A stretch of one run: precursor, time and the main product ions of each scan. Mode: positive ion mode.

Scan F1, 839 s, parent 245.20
181.02  100
105.02  76
91.01  71
171.02  32
79.02  22

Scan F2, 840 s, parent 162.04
162.03  100
162.06  50
57.91  40

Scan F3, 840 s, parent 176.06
72.05  100
91.01  84

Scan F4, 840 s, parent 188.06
93.01  100
187.97  87
106.02  56
92.00  22
66.01  19
67.01  9
65.01  9
55.03  9
80.02  5
59.90  4

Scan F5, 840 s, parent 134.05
64.89  100
74.90  59
51.00  16
57.91  9

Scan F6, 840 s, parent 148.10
148.01  100
148.04  55
61.89  35
101.98  30
77.00  26
148.03  18
147.98  18
132.02  17
118.01  16

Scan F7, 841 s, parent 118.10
58.04  100
59.90  45
118.03  41
76.90  33
59.05  16
61.89  8

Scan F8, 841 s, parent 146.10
60.91  100
91.01  81
104.87  66
145.99  52
59.90  50
118.01  46

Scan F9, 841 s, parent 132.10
62.90  100
62.91  16
126.90  15
125.90  7

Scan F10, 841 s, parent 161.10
161.03  100
133.04  91
105.02  81
77.00  62

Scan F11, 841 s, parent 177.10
148.95  100
91.01  59
65.00  11

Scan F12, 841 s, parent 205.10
91.01  100
65.01  53
51.00  39
77.00  39
148.95  27
135.02  26
79.02  20
54.99  16
190.03  15
93.03  11

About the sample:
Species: Homo sapiens
Instrument: ABI Sciex 5600 TripleTOF
Material: serum
Treatment: standardized isocaloric diet
Time: 4 weeks on diet
Method: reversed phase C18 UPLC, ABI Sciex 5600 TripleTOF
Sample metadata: diluted factor: 2.5; chromatography: Reversed phase; ACQUITY UPLC BEH C18 (100 x 2.1mm,1.7um)
Data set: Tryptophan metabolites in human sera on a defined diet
